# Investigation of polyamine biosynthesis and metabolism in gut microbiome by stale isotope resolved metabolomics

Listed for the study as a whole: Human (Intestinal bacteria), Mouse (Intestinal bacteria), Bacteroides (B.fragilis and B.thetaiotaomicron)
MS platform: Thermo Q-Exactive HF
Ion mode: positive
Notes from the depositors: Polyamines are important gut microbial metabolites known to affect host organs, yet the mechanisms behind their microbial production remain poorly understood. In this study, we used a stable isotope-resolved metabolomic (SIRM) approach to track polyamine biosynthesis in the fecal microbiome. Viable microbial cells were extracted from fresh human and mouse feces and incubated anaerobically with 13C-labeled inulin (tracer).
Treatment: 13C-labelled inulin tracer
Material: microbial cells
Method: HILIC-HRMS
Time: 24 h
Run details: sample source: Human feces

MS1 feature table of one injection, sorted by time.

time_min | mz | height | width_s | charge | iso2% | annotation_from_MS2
0.65 | 102.128 | 6.8e7 | 2 | - | - |
0.65 | 74.097 | 5.1e6 | 1 | - | - |
0.68 | 102.128 | 8.0e7 | 2 | - | - |
0.68 | 74.061 | 3.6e6 | 3 | - | - |
0.68 | 80.050 | 3.1e6 | 4 | 1 | - |
0.72 | 74.097 | 3.8e6 | 2 | - | - |
0.75 | 102.128 | 9.0e7 | 3 | 1 | - |
0.75 | 74.097 | 5.6e6 | 4 | - | - |
0.77 | 80.050 | 3.4e6 | 2 | - | - |
0.79 | 74.061 | 2.8e6 | 2 | - | - |
0.79 | 74.097 | 3.0e6 | 2 | - | - |
0.81 | 102.128 | 8.0e7 | 4 | - | - |
0.81 | 74.061 | 3.9e6 | 3 | - | - |
0.81 | 80.050 | 3.1e6 | 3 | - | - |
0.85 | 279.159 | 5.6e6 | 64 | 1 | 2 |
0.85 | 149.023 | 4.7e6 | 62 | - | - |
0.87 | 102.128 | 8.5e7 | 8 | - | - |
0.87 | 80.050 | 3.5e6 | 8 | - | - |
0.88 | 74.061 | 4.1e6 | 2 | 1 | - |
0.91 | 74.097 | 3.2e6 | 4 | - | - |
0.99 | 74.097 | 3.8e6 | 3 | - | - |
0.99 | 74.061 | 3.3e6 | 6 | - | - |
1.09 | 102.128 | 7.6e7 | 2 | 1 | - |
1.09 | 74.097 | 3.1e6 | 4 | - | - |
1.09 | 74.061 | 3.0e6 | 3 | - | - |
1.12 | 102.128 | 9.4e7 | 3 | - | - |
1.24 | 74.061 | 3.0e6 | 3 | - | - |
1.28 | 102.128 | 5.0e7 | 4 | - | - |
1.34 | 102.128 | 1.1e8 | 2 | 1 | - |
1.34 | 103.131 | 7.2e6 | 5 | 1 | - |
1.34 | 74.061 | 4.0e6 | 3 | - | - |
1.34 | 74.097 | 3.3e6 | 3 | - | - |
1.34 | 80.050 | 3.2e6 | 2 | - | - |
1.34 | 212.095 | 3.0e6 | 62 | - | - |
1.38 | 102.128 | 8.3e7 | 3 | - | - |
1.49 | 74.061 | 3.1e6 | 6 | - | - |
1.50 | 102.128 | 8.0e7 | 7 | - | - |
1.60 | 102.128 | 7.2e7 | 6 | - | - |
1.61 | 102.128 | 3.9e7 | 1 | - | - |
1.68 | 102.128 | 7.6e7 | 6 | - | - |
1.68 | 80.050 | 3.0e6 | 8 | - | - |
1.76 | 102.128 | 3.8e7 | 5 | - | - |
1.83 | 293.191 | 3.7e6 | 13 | - | - |
1.96 | 416.228 | 1.2e7 | 9 | 1 | 3 | C20H34NO8+
1.96 | 311.185 | 4.5e6 | 7 | 1 | - | C17H27O5+
1.97 | 102.128 | 3.0e7 | 5 | - | - |
1.97 | 300.199 | 3.0e6 | 6 | 2 | - |
2.04 | 102.128 | 4.5e7 | 4 | - | - |
2.04 | 272.185 | 1.3e7 | 5 | 1 | 1 |
2.04 | 255.159 | 8.3e6 | 6 | 1 | - | C14H23O4+
2.04 | 223.064 | 4.6e6 | 6 | 1 | 10 |
2.04 | 344.254 | 3.8e6 | 6 | 1 | - |
2.04 | 243.183 | 2.9e6 | 5 | 2 | - |
2.05 | 432.238 | 4.5e6 | 5 | - | - |
2.06 | 652.402 | 4.3e6 | 5 | 1 | 7 |
2.06 | 279.170 | 3.3e6 | 7 | 1 | 3 |
2.11 | 245.186 | 9.5e6 | 7 | 1 | 2 |
2.14 | 231.170 | 1.5e7 | 5 | 1 | 2 |
2.14 | 203.139 | 9.7e6 | 6 | 1 | 15 |
2.14 | 229.155 | 8.1e6 | 6 | 1 | - |
2.14 | 189.123 | 8.0e6 | 6 | 1 | 8 |
2.14 | 219.134 | 6.5e6 | 6 | 1 | 4 |
2.14 | 233.149 | 6.4e6 | 5 | 1 | 8 |
2.14 | 258.181 | 6.1e6 | 10 | 1 | - |
2.14 | 302.196 | 4.7e6 | 5 | 1 | - |
2.14 | 215.139 | 4.6e6 | 6 | 1 | - |
2.14 | 217.155 | 4.3e6 | 5 | 1 | - |
2.14 | 260.160 | 3.9e6 | 5 | 1 | 6 | C11H22N3O4+
2.14 | 246.145 | 3.6e6 | 6 | 1 | 4 |
2.14 | 260.188 | 3.3e6 | 10 | - | - |
2.14 | 261.144 | 2.9e6 | 6 | 1 | 47 | C11H21N2O5+
2.18 | 102.128 | 1.1e7 | 2 | - | - |
2.24 | 102.128 | 2.1e7 | 3 | - | - |
2.25 | 316.212 | 8.8e6 | 7 | 1 | 2 |
2.25 | 146.027 | 5.8e6 | 9 | 1 | 4 | C5H8NO2S+
2.25 | 243.183 | 3.9e6 | 5 | 2 | - |
2.25 | 124.039 | 3.2e6 | 10 | 1 | - |
2.26 | 102.128 | 2.9e7 | 4 | - | - |
2.26 | 432.238 | 9.8e6 | 11 | 1 | 4 |
2.26 | 415.211 | 4.4e6 | 15 | 1 | 5 |
2.42 | 149.023 | 5.5e6 | 2 | 1 | - |
2.42 | 102.128 | 1.1e8 | 3 | 1 | - |
2.42 | 134.027 | 5.8e7 | 8 | 1 | 3 |
2.42 | 235.119 | 2.3e7 | 7 | 1 | - | C11H15N4O2+
2.42 | 212.095 | 1.6e7 | 3 | 1 | 6 |
2.42 | 338.341 | 1.2e7 | 8 | 1 | 2 |
2.42 | 279.159 | 7.9e6 | 3 | 1 | - |
2.42 | 130.050 | 6.5e6 | 12 | 1 | - |
2.42 | 316.321 | 5.0e6 | 35 | - | - | C19H42NO2+
2.42 | 192.078 | 4.8e6 | 13 | 1 | 28 |
2.42 | 74.061 | 4.6e6 | 2 | - | - |
2.42 | 74.097 | 3.6e6 | 3 | - | - |
2.42 | 251.150 | 3.5e6 | 8 | 1 | - |
2.42 | 80.050 | 3.4e6 | 3 | 1 | - |
2.42 | 88.022 | 3.4e6 | 2 | - | - |
2.42 | 275.258 | 2.9e6 | 2 | 1 | - |
2.42 | 213.123 | 2.8e6 | 8 | 1 | - |
2.42 | 190.071 | 2.8e6 | 13 | 1 | - |
2.43 | 102.128 | 1.1e8 | 4 | 1 | - |
2.47 | 74.061 | 3.0e6 | 3 | 1 | - |
2.53 | 102.128 | 1.3e8 | 3 | - | - |
2.53 | 166.086 | 2.5e7 | 7 | 1 | - | C9H12NO2+
2.53 | 86.097 | 6.5e6 | 2 | - | - |
2.53 | 100.076 | 5.9e6 | 1 | 1 | - |
2.53 | 120.081 | 5.5e6 | 8 | - | - |
2.53 | 74.061 | 5.0e6 | 5 | 1 | - |
2.53 | 86.061 | 3.7e6 | 1 | - | - |
2.57 | 161.136 | 5.6e6 | 13 | - | - |
2.57 | 130.050 | 4.6e6 | 5 | - | - |
2.57 | 134.027 | 4.3e6 | 3 | - | - |
2.60 | 102.128 | 9.8e7 | 1 | - | - |
2.60 | 86.097 | 9.4e6 | 12 | 1 | - |
2.60 | 74.061 | 3.8e6 | 4 | - | - |
2.60 | 80.050 | 2.8e6 | 10 | - | - |
2.63 | 102.128 | 8.0e7 | 3 | - | - |
2.63 | 132.102 | 6.8e7 | 13 | - | - | C6H14NO2+
2.63 | 160.133 | 6.5e7 | 12 | - | - | C8H18NO2+
2.63 | 118.086 | 4.9e7 | 12 | 1 | - |
2.63 | 146.117 | 1.0e7 | 13 | 1 | - | C7H16NO2+
2.63 | 130.050 | 4.8e6 | 2 | 1 | - |
2.63 | 123.055 | 2.8e6 | 3 | - | - |
2.66 | 133.105 | 4.8e6 | 8 | - | - |
2.66 | 150.058 | 4.5e6 | 13 | 1 | - |
2.66 | 134.027 | 4.4e6 | 3 | - | - |
2.66 | 123.055 | 3.7e6 | 3 | - | - |
2.68 | 130.050 | 2.9e6 | 5 | - | - |
2.71 | 134.027 | 3.4e6 | 1 | - | - |
2.76 | 102.128 | 1.2e8 | 5 | 1 | - |
2.76 | 132.102 | 4.7e7 | 4 | - | - | C6H14NO2+
2.76 | 134.027 | 6.1e6 | 4 | - | - |
2.76 | 74.061 | 4.7e6 | 12 | - | - |
2.76 | 100.076 | 3.4e6 | 2 | - | - |
2.76 | 80.050 | 3.2e6 | 5 | - | - |
2.76 | 123.055 | 2.9e6 | 5 | - | - | C6H6N2O [M+H]+
2.76 | 130.050 | 2.9e6 | 5 | - | - |
2.82 | 102.128 | 5.2e7 | 4 | - | - |
2.84 | 130.050 | 3.9e6 | 2 | - | - |
2.86 | 100.076 | 3.9e6 | 4 | - | - |
2.86 | 86.061 | 2.9e6 | 2 | - | - |
2.86 | 80.050 | 2.8e6 | 7 | - | - |
2.86 | 148.060 | 2.0e7 | 23 | - | - | glutamic acid, C5H9NO4 [M+H]+
2.86 | 288.289 | 1.8e7 | 26 | 1 | 1 |
2.86 | 134.027 | 5.2e6 | 3 | 1 | 40 |
2.86 | 123.055 | 3.9e6 | 5 | - | - | C6H6N2O [M+H]+
2.87 | 102.128 | 1.0e8 | 6 | - | - |
2.94 | 134.027 | 3.1e6 | 2 | - | - |
2.94 | 100.076 | 4.1e6 | 7 | 1 | - |
2.94 | 86.061 | 3.1e6 | 4 | - | - |
2.95 | 102.128 | 8.8e7 | 4 | - | - |
2.96 | 134.027 | 2.8e6 | 1 | - | - |
2.99 | 134.027 | 3.1e6 | 4 | - | - |
3.02 | 102.128 | 5.3e7 | 4 | - | - |
3.04 | 100.076 | 3.6e6 | 8 | - | - |
3.06 | 134.027 | 2.9e6 | 2 | - | - |
3.13 | 74.061 | 3.4e6 | 9 | - | - |
3.15 | 102.128 | 8.4e7 | 6 | 1 | - |
3.15 | 103.131 | 5.5e6 | 10 | - | - |
3.15 | 86.061 | 4.3e6 | 9 | - | - |
3.15 | 80.050 | 3.5e6 | 4 | - | - |
3.15 | 74.097 | 3.2e6 | 5 | 1 | - |
3.34 | 102.128 | 3.7e7 | 9 | - | - |
3.35 | 123.055 | 8.3e6 | 42 | - | - | C6H6N2O [M+H]+
3.49 | 102.128 | 2.7e7 | 5 | - | - |
3.56 | 102.128 | 2.4e7 | 8 | - | - |
3.70 | 102.128 | 2.9e7 | 5 | 1 | - |
3.84 | 102.128 | 2.1e7 | 4 | - | - |
3.92 | 245.186 | 8.5e6 | 13 | - | - |
3.93 | 102.128 | 1.9e7 | 2 | - | - |
3.93 | 221.170 | 3.9e6 | 16 | - | - |
3.95 | 102.128 | 1.3e7 | 6 | - | - |
4.00 | 272.185 | 5.3e6 | 12 | 1 | 1 | C14H26NO4+
4.05 | 231.170 | 2.7e7 | 5 | 1 | 2 |
4.05 | 265.154 | 2.9e6 | 6 | 1 | - |
4.06 | 102.128 | 3.2e7 | 2 | - | - |
4.06 | 302.207 | 2.9e6 | 3 | 1 | 12 |
4.07 | 202.180 | 1.9e8 | 3 | 1 | - | 4-Hydroxy-1-(2-hydroxyethyl)-2,2,6,6-tetramethylpiperidine, C11H23NO2 [M+H]+
4.07 | 235.119 | 1.5e8 | 2 | 1 | 4 |
4.07 | 189.123 | 7.0e7 | 2 | 1 | 8 |
4.07 | 203.139 | 5.5e7 | 2 | 1 | 12 | C9H19N2O3+
4.07 | 229.154 | 4.8e7 | 2 | 1 | 1 |
4.07 | 219.134 | 3.1e7 | 2 | 1 | 4 |
4.07 | 215.139 | 2.8e7 | 2 | 1 | 1 |
4.07 | 233.149 | 2.2e7 | 2 | 1 | 9 |
4.07 | 251.150 | 1.9e7 | 2 | 1 | - |
4.07 | 260.160 | 1.9e7 | 2 | 1 | 5 |
4.07 | 246.145 | 1.6e7 | 2 | 1 | 3 |
4.07 | 217.154 | 1.2e7 | 2 | 1 | - |
4.07 | 302.196 | 1.1e7 | 2 | 1 | 3 |
4.07 | 326.207 | 7.6e6 | 2 | 1 | 2 |
4.07 | 221.095 | 6.9e6 | 2 | 1 | 6 |
4.07 | 131.118 | 6.7e6 | 2 | 1 | - |
4.07 | 281.149 | 6.7e6 | 2 | 1 | - |
4.07 | 295.165 | 6.4e6 | 2 | 1 | - |
4.07 | 366.213 | 5.2e6 | 2 | 1 | - |
4.07 | 258.170 | 4.8e6 | 2 | 1 | - |
4.07 | 331.197 | 4.7e6 | 2 | 1 | 6 |
4.07 | 286.176 | 4.5e6 | 2 | 1 | - |
4.07 | 253.118 | 4.4e6 | 2 | 1 | 8 |
4.07 | 263.139 | 4.4e6 | 2 | 1 | - |
4.07 | 290.171 | 3.7e6 | 2 | 1 | 7 |
